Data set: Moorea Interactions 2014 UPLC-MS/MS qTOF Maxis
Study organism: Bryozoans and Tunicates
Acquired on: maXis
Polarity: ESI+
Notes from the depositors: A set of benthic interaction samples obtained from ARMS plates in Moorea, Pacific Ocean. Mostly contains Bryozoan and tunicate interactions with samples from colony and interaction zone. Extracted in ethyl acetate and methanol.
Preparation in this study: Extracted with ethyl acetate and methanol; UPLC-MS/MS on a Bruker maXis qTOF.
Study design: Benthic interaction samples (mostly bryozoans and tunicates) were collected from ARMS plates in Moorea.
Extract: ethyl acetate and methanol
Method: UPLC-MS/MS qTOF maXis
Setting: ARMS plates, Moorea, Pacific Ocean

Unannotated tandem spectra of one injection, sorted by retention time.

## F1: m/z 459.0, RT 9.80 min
53.5(20) / 118.9(19) / 120.9(13) / 168.9(19) / 218.9(22) / 230.7(15) / 249.9(16) / 260.9(16) / 266.8(15) / 282.8(15) / 283.0(12) / 290.8(14) / 302.6(16) / 330.9(21) / 348.9(13) / 354.9(12) / 362.0(16) / 363.8(20) / 388.9(14) / 397.8(28) / 398.9(21) / 399.9(18) / 401.0(13) / 403.0(13) / 414.6(12) / 440.8(18) / 442.9(12) / 443.0(15) / 453.4(12) / 456.9(15) / 456.9(18) / 457.0(15) / 458.9(16) / 458.9(23) / 459.0(15) / 459.0(100)

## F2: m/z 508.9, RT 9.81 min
122.9(12) / 123.0(11) / 124.9(14) / 141.9(11) / 150.9(14) / 152.9(14) / 158.8(11) / 170.8(10) / 170.9(13) / 219.0(12) / 226.1(14) / 233.0(12) / 254.1(11) / 256.0(10) / 258.0(11) / 275.9(13) / 328.9(13) / 337.0(11) / 345.3(13) / 370.8(11) / 396.9(21) / 406.9(13) / 441.0(13) / 442.9(12) / 443.0(11) / 448.0(11) / 448.9(11) / 468.9(19) / 477.4(12) / 505.9(16) / 505.9(15) / 506.0(12) / 506.9(16) / 508.8(21) / 508.9(100) / 509.0(23)

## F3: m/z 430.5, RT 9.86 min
90.9(32) / 94.5(27) / 124.9(34) / 153.0(32) / 157.0(28) / 158.8(100) / 176.8(29) / 189.2(23) / 194.9(29) / 199.8(21) / 210.9(31) / 226.8(47) / 242.9(23) / 262.9(18) / 291.9(28) / 300.9(20) / 311.0(58) / 314.9(29) / 317.9(24) / 360.9(16) / 361.0(22) / 362.9(25) / 370.8(23) / 372.9(39) / 372.9(22) / 374.2(25) / 375.0(18) / 386.9(30) / 387.0(17) / 388.0(27) / 410.7(28) / 427.9(36) / 428.9(19) / 428.9(22) / 428.9(38) / 430.9(58)

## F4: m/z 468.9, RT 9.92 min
99.1(13) / 101.2(9) / 116.0(22) / 123.0(16) / 139.0(12) / 146.9(9) / 150.0(9) / 167.0(9) / 170.9(12) / 172.0(19) / 188.9(10) / 197.0(13) / 238.9(11) / 240.2(10) / 250.9(10) / 264.8(12) / 291.4(9) / 294.9(12) / 303.0(12) / 328.9(17) / 329.9(18) / 348.9(10) / 378.1(10) / 383.8(9) / 389.0(10) / 398.9(9) / 404.0(13) / 406.9(9) / 415.0(9) / 431.0(9) / 448.1(10) / 466.9(10) / 467.0(9) / 467.0(10) / 469.0(100) / 469.0(14)

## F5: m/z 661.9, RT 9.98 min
135.0(25) / 138.9(24) / 165.0(31) / 196.9(28) / 222.9(29) / 225.0(20) / 234.9(20) / 292.9(30) / 308.0(21) / 308.9(21) / 321.9(24) / 332.0(22) / 353.0(26) / 386.8(21) / 393.0(20) / 403.1(20) / 409.0(23) / 478.9(21) / 491.9(21) / 508.9(20) / 548.9(20) / 549.9(21) / 549.9(35) / 550.9(25) / 591.9(20) / 596.0(20) / 601.9(21) / 657.8(22) / 658.9(41) / 659.0(21) / 659.0(34) / 659.0(34) / 659.3(23) / 659.8(24) / 659.9(50) / 661.9(100)

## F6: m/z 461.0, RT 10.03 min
61.2(23) / 158.9(27) / 170.1(23) / 173.0(25) / 180.6(22) / 212.1(20) / 235.0(26) / 245.0(37) / 249.0(24) / 253.2(33) / 255.0(26) / 277.0(21) / 279.0(28) / 321.7(25) / 332.0(24) / 346.9(24) / 348.0(22) / 365.0(23) / 372.2(29) / 373.0(23) / 374.1(24) / 374.9(26) / 375.0(21) / 386.9(26) / 399.1(26) / 401.0(24) / 401.1(21) / 403.1(24) / 419.0(28) / 458.0(29) / 458.2(23) / 459.0(28) / 459.1(28) / 459.1(100) / 461.0(44) / 461.1(66)

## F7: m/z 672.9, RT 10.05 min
121.9(9) / 149.0(9) / 158.7(9) / 186.0(12) / 191.9(9) / 206.9(9) / 216.8(9) / 225.0(13) / 226.8(10) / 234.9(8) / 234.9(9) / 248.9(8) / 251.0(8) / 253.9(9) / 266.8(9) / 276.9(10) / 297.0(9) / 316.9(11) / 366.5(10) / 379.8(10) / 380.0(9) / 407.0(8) / 420.6(11) / 445.0(9) / 521.9(9) / 545.9(9) / 613.0(15) / 670.0(37) / 670.1(9) / 670.9(18) / 671.0(11) / 671.1(12) / 671.3(8) / 672.8(11) / 673.0(100) / 673.0(10)

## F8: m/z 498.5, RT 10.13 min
73.6(6) / 96.9(10) / 122.8(8) / 149.1(6) / 158.8(19) / 161.4(8) / 167.0(7) / 168.7(8) / 194.6(7) / 215.9(7) / 226.7(7) / 226.8(100) / 227.8(10) / 228.8(6) / 248.9(9) / 253.0(7) / 255.9(7) / 268.4(8) / 272.9(7) / 294.7(6) / 297.7(7) / 348.9(7) / 362.6(7) / 373.0(8) / 408.6(7) / 413.0(6) / 413.0(7) / 413.1(6) / 438.9(7) / 478.2(7) / 495.8(7) / 495.9(11) / 496.4(7) / 496.9(6) / 498.8(7) / 498.9(6)

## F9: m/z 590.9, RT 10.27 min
120.0(13) / 135.0(11) / 162.9(10) / 179.0(11) / 182.0(10) / 184.8(10) / 196.9(10) / 219.0(10) / 221.9(12) / 232.9(11) / 248.9(11) / 283.0(28) / 302.9(12) / 308.0(10) / 312.1(14) / 320.7(10) / 338.1(12) / 379.9(11) / 431.0(11) / 442.8(13) / 488.9(11) / 494.9(10) / 498.8(12) / 498.9(22) / 517.0(12) / 582.2(10) / 587.0(28) / 587.0(15) / 588.0(15) / 588.0(22) / 588.9(11) / 589.0(22) / 589.4(12) / 590.8(11) / 590.8(19) / 590.9(100)

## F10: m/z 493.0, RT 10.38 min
93.9(8) / 115.7(8) / 136.7(8) / 140.0(8) / 179.2(11) / 185.0(8) / 222.9(10) / 226.8(7) / 251.0(9) / 268.9(36) / 269.9(14) / 274.1(8) / 292.0(11) / 307.0(11) / 321.0(7) / 371.1(8) / 373.0(9) / 379.9(10) / 380.8(8) / 380.9(96) / 381.0(8) / 381.0(7) / 381.9(30) / 382.9(7) / 383.0(9) / 386.9(8) / 432.9(7) / 433.8(9) / 490.4(9) / 490.8(8) / 490.9(10) / 490.9(10) / 492.7(9) / 492.8(8) / 493.0(100) / 493.0(21)

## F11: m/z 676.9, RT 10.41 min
123.0(33) / 125.7(22) / 134.0(21) / 152.9(20) / 176.9(27) / 186.0(28) / 193.0(23) / 226.8(22) / 236.9(21) / 250.9(23) / 263.9(21) / 279.9(21) / 289.9(21) / 336.9(55) / 356.9(24) / 364.0(20) / 376.9(24) / 416.9(26) / 419.9(21) / 430.6(25) / 470.7(21) / 523.0(24) / 595.0(32) / 607.9(20) / 616.0(26) / 633.0(22) / 647.6(23) / 668.8(21) / 673.9(31) / 674.0(28) / 674.9(30) / 674.9(53) / 675.0(22) / 676.9(100) / 676.9(57) / 677.0(45)

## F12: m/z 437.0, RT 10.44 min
116.9(43) / 135.0(32) / 166.9(43) / 171.9(20) / 177.0(38) / 201.0(34) / 219.6(25) / 230.9(22) / 236.9(19) / 238.9(43) / 248.9(33) / 252.9(24) / 292.9(17) / 297.6(19) / 305.9(28) / 321.9(36) / 322.9(34) / 337.0(32) / 346.0(27) / 370.8(80) / 376.9(25) / 387.9(34) / 400.9(25) / 433.9(37) / 434.8(26) / 434.9(24) / 434.9(22) / 434.9(32) / 435.0(51) / 435.4(22) / 436.8(26) / 436.9(51) / 437.0(100) / 437.0(27) / 437.1(21) / 437.2(28)

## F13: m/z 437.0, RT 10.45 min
109.0(14) / 115.0(20) / 123.0(15) / 140.3(22) / 148.9(21) / 171.9(12) / 184.7(15) / 188.9(12) / 216.6(10) / 220.9(20) / 222.9(15) / 234.9(13) / 244.9(14) / 248.9(15) / 250.9(15) / 259.1(13) / 278.9(15) / 292.1(13) / 294.9(15) / 302.9(15) / 306.6(18) / 308.9(16) / 321.2(13) / 322.9(17) / 334.9(14) / 371.9(11) / 374.4(12) / 416.9(13) / 432.6(10) / 433.9(10) / 434.8(13) / 434.9(16) / 434.9(20) / 436.9(42) / 437.0(100) / 437.3(12)

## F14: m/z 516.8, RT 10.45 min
71.1(9) / 110.2(7) / 125.0(9) / 126.9(7) / 134.9(7) / 161.0(7) / 163.9(9) / 226.8(6) / 233.9(7) / 264.4(8) / 277.2(8) / 313.9(7) / 330.9(7) / 334.9(6) / 377.8(6) / 434.9(8) / 444.9(7) / 447.0(9) / 453.0(6) / 457.0(7) / 472.0(7) / 486.5(7) / 486.8(7) / 488.8(11) / 488.8(8) / 498.8(7) / 499.9(6) / 505.0(9) / 513.8(7) / 513.9(7) / 514.8(98) / 514.9(10) / 515.0(7) / 516.8(100) / 516.9(9) / 517.0(9)

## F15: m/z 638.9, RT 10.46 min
66.9(6) / 124.8(7) / 147.0(7) / 155.8(7) / 158.9(6) / 159.1(7) / 165.0(6) / 167.8(7) / 176.9(14) / 188.9(6) / 192.0(7) / 194.9(11) / 206.9(50) / 207.9(6) / 224.9(100) / 225.9(12) / 226.8(11) / 236.9(6) / 237.9(10) / 245.9(7) / 262.9(11) / 263.9(25) / 264.9(9) / 265.0(9) / 265.9(6) / 336.9(13) / 336.9(10) / 437.0(28) / 438.0(8) / 496.9(8) / 634.9(22) / 635.9(6) / 635.9(8) / 636.9(6) / 636.9(6) / 637.0(10)

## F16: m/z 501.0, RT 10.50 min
69.3(17) / 109.0(16) / 117.2(13) / 120.4(15) / 140.9(16) / 158.8(94) / 160.8(12) / 182.9(12) / 184.7(17) / 196.9(15) / 207.0(14) / 226.8(36) / 227.8(18) / 265.9(15) / 274.9(14) / 276.9(18) / 334.0(12) / 348.9(15) / 350.8(12) / 366.0(12) / 372.9(14) / 376.9(12) / 392.1(12) / 403.0(12) / 415.1(13) / 431.0(15) / 437.0(17) / 443.0(16) / 462.1(12) / 469.0(13) / 497.9(14) / 498.0(14) / 498.9(13) / 499.0(28) / 501.0(38) / 501.1(100)

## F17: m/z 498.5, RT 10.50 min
49.4(12) / 87.0(14) / 98.4(18) / 137.9(17) / 157.0(14) / 158.8(100) / 159.0(15) / 159.8(11) / 162.8(11) / 192.7(12) / 226.8(64) / 230.8(16) / 230.9(13) / 232.9(11) / 238.0(13) / 239.7(14) / 251.0(14) / 332.0(15) / 339.9(17) / 343.9(16) / 346.9(14) / 355.0(18) / 379.5(13) / 390.8(11) / 432.9(13) / 433.9(12) / 435.8(12) / 461.0(16) / 470.0(11) / 480.8(13) / 494.9(17) / 495.0(16) / 496.4(11) / 496.9(11) / 498.4(14) / 498.7(19)

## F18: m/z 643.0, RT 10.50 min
140.9(23) / 142.1(24) / 176.9(100) / 190.9(24) / 193.0(37) / 206.9(23) / 207.9(24) / 209.0(23) / 224.9(71) / 225.9(23) / 247.0(25) / 249.0(50) / 255.0(21) / 285.0(25) / 322.6(23) / 337.0(86) / 338.0(26) / 339.0(20) / 353.0(21) / 365.0(23) / 373.0(21) / 379.9(25) / 402.0(20) / 406.1(23) / 409.0(21) / 437.0(57) / 497.0(44) / 540.8(20) / 543.1(20) / 571.1(24) / 577.0(22) / 640.1(22) / 641.1(31) / 642.6(21) / 642.9(27) / 643.0(57)

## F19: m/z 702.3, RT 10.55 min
111.2(8) / 116.0(12) / 125.0(8) / 133.0(9) / 137.0(9) / 139.5(10) / 149.0(13) / 158.8(14) / 183.9(11) / 190.9(8) / 197.7(8) / 212.8(10) / 220.9(11) / 225.9(9) / 226.8(100) / 227.8(8) / 238.9(8) / 238.9(7) / 287.0(10) / 294.7(19) / 330.9(8) / 343.0(8) / 362.6(24) / 364.9(8) / 374.0(8) / 430.5(13) / 459.0(7) / 463.0(10) / 562.8(8) / 644.0(7) / 669.0(9) / 698.9(21) / 699.0(22) / 700.0(14) / 700.0(13) / 702.0(11)

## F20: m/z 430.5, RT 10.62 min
62.5(36) / 127.0(42) / 140.0(36) / 158.7(20) / 158.8(83) / 165.0(39) / 166.0(56) / 180.6(13) / 206.8(24) / 211.7(36) / 226.8(100) / 227.1(24) / 241.7(32) / 247.0(25) / 270.9(31) / 270.9(38) / 278.9(26) / 339.4(21) / 343.7(39) / 359.0(24) / 362.8(38) / 366.2(21) / 370.9(30) / 372.9(28) / 386.9(32) / 413.0(34) / 416.8(22) / 418.1(32) / 427.9(31) / 428.0(35) / 428.8(46) / 428.9(56) / 429.0(39) / 429.0(28) / 429.0(29) / 430.9(43)

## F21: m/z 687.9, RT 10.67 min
121.0(14) / 123.0(14) / 135.0(13) / 138.0(14) / 167.2(13) / 174.0(12) / 219.0(11) / 233.0(13) / 237.0(30) / 263.2(12) / 280.1(13) / 291.0(13) / 291.7(12) / 293.0(20) / 294.0(14) / 296.7(11) / 297.0(14) / 298.4(13) / 308.2(14) / 311.0(100) / 312.0(41) / 313.0(13) / 325.0(18) / 352.6(11) / 364.0(12) / 364.4(11) / 378.0(15) / 473.0(11) / 547.1(17) / 676.4(12) / 684.8(21) / 685.0(23) / 685.8(22) / 688.0(15) / 688.1(14) / 688.1(13)

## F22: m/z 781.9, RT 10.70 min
53.6(7) / 71.0(10) / 86.8(7) / 124.9(7) / 147.0(7) / 149.0(9) / 168.1(9) / 175.0(8) / 183.3(7) / 183.9(100) / 184.9(8) / 191.9(10) / 214.9(8) / 257.0(9) / 259.4(7) / 275.0(9) / 320.9(9) / 343.0(8) / 377.9(12) / 404.9(32) / 406.0(12) / 407.0(9) / 408.5(9) / 450.9(8) / 521.0(7) / 574.9(15) / 604.0(8) / 641.0(7) / 642.0(9) / 644.0(7) / 664.9(8) / 726.8(10) / 777.9(17) / 778.9(11) / 779.9(11) / 781.9(15)

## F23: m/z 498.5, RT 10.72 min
123.5(15) / 139.1(10) / 158.8(14) / 176.5(21) / 191.0(23) / 212.9(19) / 226.8(100) / 245.7(10) / 250.9(17) / 258.0(22) / 294.7(17) / 295.9(17) / 303.0(15) / 307.0(9) / 313.9(16) / 357.8(14) / 362.6(10) / 362.7(9) / 364.9(18) / 388.9(16) / 410.1(10) / 410.6(15) / 414.9(14) / 428.0(10) / 428.0(10) / 439.0(21) / 495.2(13) / 495.4(17) / 495.9(45) / 496.0(9) / 496.4(21) / 496.9(22) / 496.9(14) / 498.4(17)

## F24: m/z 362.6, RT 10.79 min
90.9(20) / 136.9(19) / 158.8(100) / 159.8(29) / 166.9(21) / 192.9(19) / 197.0(28) / 199.0(21) / 226.4(16) / 226.8(13) / 234.9(17) / 245.9(18) / 248.1(15) / 260.9(15) / 262.0(23) / 262.9(25) / 270.9(18) / 272.9(21) / 288.9(26) / 294.9(19) / 297.0(19) / 300.0(18) / 316.9(13) / 318.9(17) / 357.2(16) / 359.9(17) / 360.1(29) / 360.8(14) / 360.9(34) / 360.9(18) / 360.9(61) / 361.0(50) / 362.2(18) / 362.8(41) / 362.9(17) / 362.9(19)

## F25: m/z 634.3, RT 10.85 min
49.7(11) / 71.6(13) / 139.0(13) / 144.9(10) / 149.0(13) / 158.8(67) / 161.2(13) / 180.9(13) / 195.4(13) / 205.1(11) / 207.6(11) / 226.8(100) / 227.8(21) / 294.7(11) / 321.0(12) / 327.0(13) / 348.9(10) / 354.0(10) / 358.9(12) / 361.9(12) / 362.6(19) / 411.9(12) / 419.0(11) / 444.4(12) / 448.0(12) / 472.4(20) / 475.3(11) / 527.9(12) / 563.9(17) / 569.0(12) / 588.9(10) / 590.0(10) / 630.0(16) / 631.0(24) / 634.0(10) / 634.0(25)

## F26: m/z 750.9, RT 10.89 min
122.9(17) / 131.0(10) / 139.0(9) / 142.8(10) / 158.8(10) / 161.0(9) / 183.9(24) / 184.9(11) / 194.9(9) / 201.0(8) / 214.5(12) / 220.5(9) / 221.9(9) / 226.8(12) / 263.9(8) / 264.9(8) / 302.0(8) / 304.9(8) / 362.6(9) / 404.8(10) / 413.9(10) / 423.0(9) / 440.9(9) / 529.0(11) / 563.1(10) / 585.4(9) / 611.0(15) / 645.8(10) / 672.7(9) / 685.9(9) / 690.9(9) / 727.9(9) / 747.9(11) / 748.8(10) / 748.9(27) / 750.9(100)

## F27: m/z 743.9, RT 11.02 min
84.9(9) / 88.4(10) / 104.8(13) / 112.3(11) / 119.0(10) / 120.9(11) / 131.0(11) / 142.0(10) / 145.7(11) / 145.9(34) / 163.9(61) / 183.9(25) / 207.2(10) / 226.8(13) / 226.8(10) / 264.9(11) / 385.9(19) / 459.9(10) / 460.8(15) / 507.8(10) / 580.6(9) / 581.0(24) / 582.0(10) / 600.0(12) / 603.0(42) / 698.9(9) / 700.8(100) / 701.9(18) / 702.9(10) / 707.9(10) / 710.1(12) / 741.0(15) / 741.1(19) / 742.0(16) / 743.9(61) / 744.0(11)

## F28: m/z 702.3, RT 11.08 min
75.6(9) / 137.0(9) / 150.9(12) / 154.4(9) / 158.8(21) / 183.9(14) / 215.8(9) / 226.8(100) / 243.0(9) / 244.9(9) / 262.9(12) / 285.9(26) / 294.7(13) / 294.7(9) / 303.9(11) / 322.9(9) / 349.9(21) / 362.6(18) / 378.0(10) / 388.0(10) / 433.9(14) / 446.9(9) / 461.9(25) / 493.0(10) / 496.9(11) / 532.9(10) / 545.9(9) / 567.5(10) / 591.9(14) / 656.2(10) / 686.9(10) / 699.0(17) / 699.8(9) / 700.0(13) / 700.0(12) / 700.7(9)

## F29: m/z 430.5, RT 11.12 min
109.0(16) / 145.0(17) / 158.8(100) / 158.9(12) / 178.9(16) / 191.9(13) / 195.0(14) / 212.9(13) / 226.8(19) / 240.9(17) / 254.2(13) / 260.9(14) / 276.5(11) / 276.9(14) / 278.9(13) / 292.9(11) / 302.9(12) / 313.9(12) / 317.9(21) / 318.9(17) / 320.9(14) / 336.9(13) / 360.9(14) / 360.9(17) / 364.8(14) / 370.9(22) / 372.8(13) / 375.0(12) / 416.9(13) / 428.7(15) / 428.9(13) / 428.9(22) / 429.0(14) / 430.8(17) / 430.9(26) / 430.9(22)

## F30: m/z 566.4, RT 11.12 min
80.3(5) / 108.2(5) / 114.7(6) / 117.2(6) / 122.9(8) / 158.8(37) / 177.0(7) / 183.9(8) / 205.0(6) / 210.0(5) / 226.3(6) / 226.8(100) / 227.8(5) / 233.9(6) / 235.9(5) / 250.9(6) / 256.9(6) / 283.0(11) / 283.0(5) / 284.1(22) / 285.1(6) / 304.9(7) / 311.0(26) / 312.0(6) / 312.1(20) / 330.6(5) / 351.8(6) / 410.5(6) / 423.9(5) / 430.9(6) / 455.0(6) / 562.8(9) / 563.8(6) / 563.9(9) / 564.0(6) / 564.9(8)

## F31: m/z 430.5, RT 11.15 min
66.4(18) / 90.9(18) / 107.0(20) / 143.8(15) / 144.8(25) / 157.0(20) / 158.8(100) / 159.0(12) / 159.8(15) / 175.2(14) / 177.0(22) / 212.6(17) / 213.6(18) / 226.8(77) / 226.8(13) / 229.0(18) / 262.9(23) / 280.3(15) / 287.9(15) / 292.0(20) / 305.0(14) / 306.9(17) / 311.0(15) / 318.9(18) / 319.9(17) / 363.8(13) / 374.9(13) / 375.0(13) / 388.8(18) / 428.8(16) / 428.9(23) / 429.0(17) / 430.9(17) / 430.9(12) / 430.9(14) / 430.9(15)

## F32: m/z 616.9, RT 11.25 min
113.0(30) / 121.4(34) / 158.8(24) / 161.3(33) / 168.9(26) / 194.9(22) / 224.9(27) / 226.7(34) / 226.9(27) / 238.9(23) / 243.7(26) / 276.9(23) / 284.0(23) / 296.0(22) / 304.8(24) / 311.0(30) / 312.0(25) / 313.0(23) / 318.9(29) / 374.8(26) / 454.8(22) / 455.0(25) / 459.0(22) / 473.9(27) / 506.9(31) / 550.8(22) / 555.0(26) / 559.9(24) / 569.9(22) / 612.9(25) / 614.9(46) / 614.9(22) / 615.4(26) / 616.7(29) / 616.9(100) / 617.1(25)

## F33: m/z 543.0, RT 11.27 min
85.9(10) / 98.9(12) / 116.9(11) / 131.7(9) / 140.9(11) / 180.9(8) / 194.9(9) / 200.8(9) / 202.9(10) / 205.9(9) / 226.7(16) / 283.0(9) / 311.0(9) / 319.4(8) / 390.9(8) / 408.8(9) / 423.9(13) / 429.8(10) / 441.0(9) / 458.0(8) / 472.9(10) / 473.0(9) / 482.9(8) / 483.9(9) / 484.9(9) / 502.8(8) / 524.7(8) / 539.3(10) / 539.8(11) / 540.0(28) / 540.8(9) / 540.9(8) / 541.0(40) / 542.8(9) / 542.9(12) / 543.0(100)

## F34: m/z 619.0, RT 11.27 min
113.8(15) / 126.1(15) / 134.9(12) / 141.0(18) / 158.8(14) / 226.9(12) / 288.9(12) / 290.0(15) / 290.9(11) / 310.9(15) / 311.0(16) / 336.0(12) / 366.9(16) / 374.9(13) / 404.9(13) / 408.9(12) / 426.7(12) / 440.7(12) / 456.8(12) / 473.8(15) / 494.0(11) / 506.9(14) / 518.0(13) / 545.8(12) / 548.9(12) / 558.9(12) / 573.9(19) / 592.3(13) / 608.9(15) / 615.0(16) / 615.6(14) / 616.0(13) / 616.9(62) / 618.8(13) / 618.9(68) / 618.9(100)

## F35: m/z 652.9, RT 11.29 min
86.0(10) / 150.6(10) / 177.7(10) / 178.9(13) / 216.0(11) / 226.8(26) / 270.9(12) / 282.9(11) / 308.7(14) / 330.0(10) / 365.9(10) / 380.9(10) / 402.9(11) / 429.9(10) / 433.0(11) / 450.9(10) / 474.0(10) / 532.7(10) / 545.0(10) / 545.1(10) / 561.0(13) / 569.0(10) / 581.0(14) / 585.0(10) / 586.7(10) / 587.0(10) / 593.0(10) / 614.1(10) / 622.4(11) / 649.9(11) / 650.0(11) / 650.7(17) / 650.9(12) / 652.9(17) / 652.9(100) / 653.1(14)

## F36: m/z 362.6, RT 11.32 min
75.6(20) / 126.4(20) / 152.6(15) / 155.4(11) / 158.8(100) / 160.5(19) / 162.9(16) / 165.5(17) / 185.0(19) / 192.9(20) / 209.3(24) / 226.8(23) / 227.8(17) / 262.9(15) / 264.9(14) / 267.4(12) / 289.0(21) / 300.9(16) / 302.9(19) / 304.9(20) / 304.9(21) / 306.9(20) / 316.9(21) / 318.9(20) / 344.9(18) / 354.5(14) / 358.9(17) / 359.9(23) / 359.9(15) / 360.1(15) / 360.9(31) / 361.0(37) / 362.9(52) / 362.9(16) / 362.9(17) / 363.0(17)

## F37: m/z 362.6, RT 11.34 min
72.4(26) / 90.9(18) / 97.6(21) / 99.9(16) / 120.2(20) / 122.9(22) / 123.9(18) / 124.9(17) / 154.2(19) / 158.8(100) / 159.8(18) / 162.9(18) / 172.0(19) / 183.9(21) / 192.9(26) / 192.9(19) / 194.9(17) / 218.9(17) / 224.9(25) / 226.8(27) / 243.3(16) / 246.9(16) / 255.6(16) / 302.9(18) / 316.9(20) / 342.8(18) / 359.9(20) / 359.9(18) / 360.1(17) / 360.9(16) / 360.9(37) / 360.9(15) / 361.0(50) / 362.9(17) / 362.9(18) / 362.9(17)

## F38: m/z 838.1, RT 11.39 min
138.0(20) / 144.5(23) / 167.2(20) / 172.9(100) / 175.0(37) / 176.0(21) / 179.0(38) / 183.0(21) / 183.9(22) / 201.0(22) / 219.9(20) / 226.8(35) / 262.9(20) / 295.7(22) / 326.9(18) / 335.1(18) / 354.8(28) / 362.6(77) / 368.9(21) / 428.4(24) / 430.5(70) / 495.4(20) / 498.5(27) / 566.4(21) / 634.3(20) / 684.8(23) / 700.8(21) / 701.9(27) / 765.8(40) / 765.9(31) / 766.8(54) / 767.8(25) / 769.8(20) / 770.0(24) / 832.9(23) / 833.9(30)

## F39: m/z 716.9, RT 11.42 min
63.7(14) / 121.0(13) / 135.0(12) / 170.9(12) / 180.9(16) / 183.9(14) / 226.7(12) / 230.9(12) / 267.0(15) / 271.7(15) / 276.9(12) / 288.9(15) / 344.9(14) / 354.9(13) / 358.9(19) / 361.6(13) / 362.6(12) / 380.8(14) / 435.6(12) / 440.9(16) / 460.8(12) / 460.9(13) / 516.0(12) / 594.8(12) / 601.8(12) / 633.9(15) / 645.6(13) / 646.9(18) / 659.7(13) / 681.3(14) / 712.9(18) / 713.9(12) / 713.9(32) / 714.7(12) / 714.9(22) / 716.8(100)

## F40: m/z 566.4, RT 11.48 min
53.5(8) / 60.5(8) / 74.5(7) / 75.9(9) / 104.9(8) / 125.9(8) / 136.0(11) / 158.8(43) / 193.6(9) / 226.8(100) / 227.8(8) / 240.4(8) / 252.9(9) / 262.0(15) / 283.0(14) / 283.0(8) / 284.1(22) / 285.1(7) / 311.0(21) / 312.0(8) / 312.1(20) / 313.0(10) / 314.9(7) / 368.6(7) / 373.0(7) / 461.9(8) / 496.9(8) / 500.9(7) / 523.9(7) / 524.8(7) / 531.9(7) / 540.8(11) / 562.9(20) / 563.4(9) / 563.9(8) / 563.9(7)
